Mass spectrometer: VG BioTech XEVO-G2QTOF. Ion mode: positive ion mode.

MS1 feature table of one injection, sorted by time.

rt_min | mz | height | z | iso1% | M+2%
6.32 | 110.020 | 5.8e2 | - | - | -
6.33 | 169.974 | 5.7e2 | 1 | 9 | -
6.36 | 349.237 | 3.8e2 | - | - | -
6.37 | 154.988 | 4.5e2 | - | - | -
6.38 | 128.951 | 5.9e2 | - | - | -
6.39 | 154.990 | 4.1e2 | - | - | -
6.41 | 182.984 | 5.7e2 | - | - | -
6.42 | 171.149 | 8.2e2 | - | - | -
6.42 | 139.987 | 4.3e2 | - | - | -
6.43 | 156.084 | 4.2e2 | - | - | -
6.43 | 171.991 | 3.9e2 | - | - | -
6.43 | 156.082 | 5.3e2 | - | - | -
6.45 | 153.011 | 3.2e2 | - | - | -
6.45 | 110.020 | 7.1e2 | - | - | -
6.46 | 220.080 | 4.7e2 | - | - | -
6.46 | 154.990 | 4.9e2 | 1 | 19 | -
6.47 | 112.019 | 5.4e2 | - | - | -
6.51 | 182.983 | 5.2e2 | - | - | -
6.51 | 139.990 | 3.4e2 | - | - | -
6.52 | 184.986 | 3.5e2 | - | - | -
6.53 | 130.050 | 3.4e2 | - | - | -
6.53 | 184.983 | 3.7e2 | - | - | -
6.54 | 128.951 | 5.1e2 | - | - | -
6.56 | 112.018 | 7.3e2 | - | - | -
6.57 | 154.990 | 5.1e2 | - | - | -
6.57 | 130.964 | 3.8e2 | - | - | -
6.59 | 182.987 | 4.1e2 | - | - | -
6.60 | 199.178 | 3.8e2 | - | - | -
6.61 | 171.996 | 3.3e2 | - | - | -
6.61 | 186.957 | 8.3e2 | - | - | -
6.62 | 111.985 | 3.4e2 | - | - | -
6.63 | 182.983 | 4.9e2 | - | - | -
6.64 | 110.020 | 7.1e2 | - | - | -
6.64 | 182.986 | 5.3e2 | - | - | -
6.64 | 139.988 | 3.6e2 | - | - | -
6.65 | 141.960 | 3.3e2 | - | - | -
6.65 | 128.953 | 4.0e2 | - | - | -
6.67 | 169.978 | 8.2e2 | - | - | -
6.67 | 128.951 | 4.1e2 | - | - | -
6.68 | 112.018 | 4.6e2 | - | - | -
6.69 | 113.965 | 3.5e2 | - | - | -
6.70 | 110.022 | 4.4e2 | - | - | -
6.71 | 139.989 | 5.0e2 | - | - | -
6.72 | 110.020 | 6.7e2 | - | - | -
6.74 | 184.984 | 4.1e2 | - | - | -
6.74 | 112.020 | 4.1e2 | - | - | -
6.74 | 89.507 | 3.9e2 | - | - | -
6.75 | 184.076 | 5.9e2 | - | - | -
6.76 | 221.096 | 4.4e2 | - | - | -
6.79 | 169.975 | 5.6e2 | - | - | -
6.79 | 221.100 | 4.1e2 | - | - | -
6.79 | 317.047 | 4.5e2 | - | - | -
6.80 | 335.062 | 3.7e2 | - | - | -
6.80 | 184.987 | 3.5e2 | - | - | -
6.81 | 127.039 | 4.6e2 | - | - | -
6.81 | 213.039 | 3.3e2 | - | - | -
6.81 | 141.958 | 3.1e2 | - | - | -
6.81 | 335.066 | 4.0e2 | - | - | -
6.82 | 317.051 | 5.3e2 | - | - | -
6.82 | 154.993 | 4.3e2 | - | - | -
6.83 | 154.990 | 4.5e2 | - | - | -
6.84 | 279.092 | 3.4e2 | - | - | -
6.86 | 139.988 | 4.3e2 | - | - | -
6.87 | 181.123 | 5.1e2 | - | - | -
6.88 | 182.986 | 4.5e2 | - | - | -
6.89 | 186.960 | 6.4e2 | - | - | -
6.90 | 128.955 | 3.4e2 | - | - | -
6.90 | 349.238 | 7.0e2 | - | - | -
6.90 | 154.992 | 5.1e2 | - | - | -
6.91 | 112.018 | 6.0e2 | - | - | -
6.91 | 182.987 | 4.8e2 | - | - | -
6.91 | 171.993 | 3.6e2 | - | - | -
6.91 | 184.986 | 4.0e2 | - | - | -
6.92 | 110.020 | 7.2e2 | - | - | -
6.92 | 349.234 | 4.0e2 | - | - | -
6.93 | 116.070 | 3.1e2 | - | - | -
6.93 | 139.989 | 4.0e2 | - | - | -
6.94 | 171.993 | 3.8e2 | - | - | -
6.94 | 198.185 | 5.4e2 | - | - | -
6.95 | 169.981 | 5.6e2 | - | - | -
6.95 | 112.017 | 4.2e2 | - | - | -
6.96 | 186.954 | 5.0e2 | - | - | -
6.96 | 182.985 | 4.3e2 | - | - | -
6.96 | 128.951 | 4.7e2 | - | - | -
6.96 | 154.993 | 3.9e2 | - | - | -
6.97 | 180.105 | 3.3e2 | - | - | -
6.97 | 154.989 | 4.3e2 | - | - | -
6.97 | 175.149 | 3.1e2 | - | - | -
6.97 | 180.101 | 3.3e2 | - | - | -
6.98 | 184.985 | 3.9e2 | 1 | 21 | -
6.98 | 186.956 | 6.4e2 | - | - | -
6.98 | 110.019 | 6.2e2 | - | - | -
7.00 | 228.198 | 3.9e2 | - | - | -
7.00 | 110.021 | 6.6e2 | - | - | -
7.02 | 139.990 | 4.9e2 | - | - | -
7.03 | 675.262 | 3.4e2 | 1 | 50 | -
7.03 | 169.978 | 6.2e2 | - | - | -
7.04 | 240.233 | 5.5e2 | - | - | -
7.04 | 154.990 | 4.7e2 | - | - | -
7.04 | 184.986 | 3.3e2 | - | - | -
